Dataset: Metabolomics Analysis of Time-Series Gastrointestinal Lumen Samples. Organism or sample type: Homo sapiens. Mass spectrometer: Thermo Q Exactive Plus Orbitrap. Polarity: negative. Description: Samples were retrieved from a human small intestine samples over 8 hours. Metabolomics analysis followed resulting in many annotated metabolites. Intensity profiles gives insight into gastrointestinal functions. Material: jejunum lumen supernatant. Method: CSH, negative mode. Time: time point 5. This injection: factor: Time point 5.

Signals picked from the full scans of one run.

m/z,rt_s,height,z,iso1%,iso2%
159.9741,315,2.1e5,-,-,-
212.0135,315,8.4e5,-,-,-
828.5743,315,3.1e5,-,-,-
394.2615,315,1.9e5,-,-,-
409.2433,315,1.2e5,-,-,-
143.0235,315,1.1e5,-,-,-
284.2666,316,1.3e5,-,-,-
441.2791,316,1.0e5,-,-,-
804.5745,317,3.1e5,1,37,-
439.2820,317,2.2e5,-,-,-
924.5927,317,2.0e5,1,56,-
829.5779,317,2.0e5,-,-,-
910.5767,317,1.3e5,-,-,-
287.9932,317,1.1e5,-,-,-
383.1735,317,9.1e4,-,-,-
135.0339,317,2.5e5,-,-,-
213.0184,317,1.5e5,-,-,-
292.9449,317,1.1e5,-,-,-
215.0808,317,7.9e4,-,-,-
210.9303,318,4.3e5,-,-,-
212.0483,318,2.2e5,-,-,-
447.2169,318,1.5e5,-,-,-
218.0052,318,1.1e5,-,-,-
156.9957,319,1.3e5,-,-,-
115.9191,319,1.1e5,-,-,-
268.9003,319,1.3e5,-,-,-
391.2727,319,9.0e4,-,-,-
142.0187,319,3.9e5,-,-,-
175.9517,319,1.2e5,-,-,-
831.5937,319,1.0e5,-,-,-
868.6049,320,1.8e5,1,55,-
558.4642,320,1.5e5,-,-,-
393.2942,321,2.0e5,-,-,-
116.9708,321,1.6e5,-,-,-
830.5884,321,1.5e5,-,-,-
404.8957,321,1.1e5,-,-,-
276.9905,321,1.1e5,-,-,-
292.8905,321,2.2e5,-,-,-
382.9139,322,1.1e5,-,-,-
297.9964,322,1.6e5,-,-,-
215.0812,322,1.0e5,-,-,-
588.4742,322,1.0e5,-,-,-
330.9989,322,9.5e4,-,-,-
212.0135,322,7.6e5,-,-,-
446.2217,322,1.1e5,-,-,-
336.9088,322,1.1e5,-,-,-
305.0221,323,2.4e5,-,-,-
414.8858,323,1.1e5,-,-,-
325.1831,323,2.2e5,-,-,-
233.9230,323,1.7e5,-,-,-
254.9599,323,1.7e5,-,-,-
697.5033,323,1.5e5,-,-,-
240.9446,323,1.0e5,-,-,-
297.1519,323,9.6e4,-,-,-
445.3526,323,2.4e5,-,-,-
396.9292,323,1.5e5,-,-,-
334.1055,323,1.3e5,-,-,-
673.4590,323,1.2e5,-,-,-
436.3781,323,9.8e4,-,-,-
381.3724,324,4.1e5,1,31,-
449.3108,324,4.0e5,-,-,-
507.3734,324,3.4e5,-,-,-
121.0279,324,1.4e5,-,-,-
116.9269,324,1.4e5,-,-,-
370.8671,324,1.2e5,-,-,-
196.0237,324,1.2e5,-,-,-
418.9117,324,1.1e5,-,-,-
577.4129,324,1.0e5,-,-,-
344.1343,324,2.0e5,-,-,-
284.2667,324,1.6e5,-,-,-
358.9937,324,1.3e5,-,-,-
314.9267,325,2.2e5,-,-,-
171.1013,325,1.6e5,-,-,-
426.9320,325,1.2e5,-,-,-
316.1030,325,1.5e5,-,-,-
139.0054,325,4.3e5,-,-,-
298.1290,325,1.9e5,-,-,-
508.3740,325,1.5e5,-,-,-
450.3133,325,1.1e5,-,-,-
215.0810,325,1.0e5,-,-,-
146.0232,325,1.0e5,-,-,-
284.9894,325,9.5e4,-,-,-
212.1064,325,9.0e4,-,-,-
310.9011,326,1.7e5,-,-,-
156.9795,326,1.1e5,-,-,-
212.0444,327,1.2e5,-,-,-
227.2006,327,1.1e5,-,-,-
212.1119,327,9.3e4,-,-,-
286.9109,327,4.4e5,-,-,-
234.9197,327,2.7e5,-,-,-
446.2216,327,1.0e5,-,-,-
387.0249,327,1.0e5,-,-,-
288.9079,328,2.6e5,-,-,-
892.6057,328,1.9e5,-,-,-
213.0888,328,1.7e5,-,-,-
297.9965,328,1.6e5,-,-,-
358.9448,328,1.1e5,-,-,-
868.6049,328,1.0e5,-,-,-
374.8934,328,9.5e4,-,-,-
213.0200,329,1.6e5,-,-,-
139.0053,329,2.4e5,-,-,-
1174.7605,330,1.6e5,-,-,-
792.5742,330,3.7e5,1,49,-
135.0342,330,3.3e5,-,-,-
649.4590,330,2.1e5,1,60,34
291.0065,330,1.9e5,-,-,-
344.9291,330,1.1e5,-,-,-
373.0089,330,2.2e5,-,-,-
202.9860,330,2.0e5,-,-,-
673.5029,331,4.8e5,1,47,-
197.0478,331,2.9e5,-,-,-
211.2265,331,2.8e5,-,-,-
212.0134,332,7.8e5,-,-,-
381.3724,332,6.1e5,1,24,-
536.3939,332,4.5e5,1,29,-
659.4877,332,1.5e5,-,-,-
127.3439,332,8.2e4,-,-,-
533.4198,332,7.6e5,1,54,-
118.3493,332,7.2e5,-,-,-
1175.7734,332,5.4e5,1,84,32
947.8050,332,5.4e5,1,76,25
139.0054,332,4.5e5,-,-,-
118.3520,332,3.7e5,-,-,-
516.4039,332,2.8e5,-,-,-
118.6002,332,2.4e5,-,-,-
118.6028,332,1.1e5,-,-,-
138.0181,332,8.3e4,-,-,-
211.2225,332,7.8e4,-,-,-
561.4510,333,1.7e5,-,-,-
242.9844,333,7.4e4,-,-,-
137.0258,334,2.0e5,-,-,-
171.1376,334,1.8e5,-,-,-
213.0218,334,1.6e5,-,-,-
982.5946,334,1.6e5,-,-,-
215.0808,334,1.3e5,-,-,-
900.5929,335,6.4e5,1,49,-
331.2661,335,5.2e5,-,-,-
886.5767,335,3.6e5,1,40,-
434.3368,335,1.6e5,-,-,-
302.0873,335,1.3e5,-,-,-
968.5804,335,1.2e5,-,-,-
256.0818,335,1.1e5,-,-,-
470.2667,335,6.9e4,-,-,-
358.1500,335,6.3e5,1,24,-
184.0421,335,4.9e5,-,-,-
298.1289,335,2.7e5,-,-,-
316.1030,335,2.0e5,-,-,-
445.3524,335,1.9e5,-,-,-
157.0854,335,1.2e5,-,-,-
204.6475,335,1.1e5,-,-,-
508.3727,335,7.1e4,-,-,-
293.1748,336,7.6e5,1,29,-
449.3108,336,6.2e5,1,35,-
378.2748,336,4.7e5,-,-,-
344.1344,336,3.7e5,-,-,-
230.0479,336,2.6e5,-,-,-
281.2475,336,1.7e5,-,-,-
287.9933,336,1.6e5,-,-,-
269.0874,336,1.4e5,-,-,-
619.4595,336,1.1e5,-,-,-
159.1011,336,1.1e5,-,-,-
288.0298,336,1.0e5,-,-,-
464.3286,336,4.3e5,-,-,-
166.0314,336,3.4e5,-,-,-
419.3182,336,3.1e5,1,32,-
393.2827,336,2.4e5,-,-,-
226.0896,336,1.8e5,-,-,-
794.5456,336,1.3e5,-,-,-
145.0854,336,1.2e5,-,-,-
173.1167,336,1.1e5,-,-,-
403.3051,336,9.6e4,-,-,-
157.1218,337,4.1e5,-,-,-
212.0470,337,1.8e5,-,-,-
143.0196,337,1.3e5,-,-,-
383.1736,337,1.1e5,-,-,-
391.2727,337,9.2e4,-,-,-
393.2944,337,1.8e5,-,-,-
577.4128,337,1.4e5,-,-,-
139.0054,337,7.3e5,-,-,-
215.0033,337,3.4e5,-,-,-
173.9560,337,3.1e5,-,-,-
370.2427,337,2.5e5,-,-,-
218.9623,337,1.5e5,-,-,-
405.2666,337,1.4e5,-,-,-
332.2694,337,1.1e5,-,-,-
126.0908,337,1.0e5,-,-,-
256.2351,338,1.9e5,-,-,-
212.1263,339,6.2e5,-,-,-
868.6049,339,6.0e5,1,66,18
482.3314,339,2.1e5,-,-,-
334.1056,339,1.3e5,-,-,-
220.0188,340,2.0e5,-,-,-
176.9479,340,2.9e5,-,-,-
156.9419,340,2.3e5,-,-,-
212.0994,340,2.0e5,-,-,-
311.1677,340,1.9e5,-,-,-
582.5086,340,1.6e5,-,-,-
269.2478,340,1.1e5,-,-,-
215.0807,340,9.2e4,-,-,-
596.5243,341,4.6e5,1,41,-
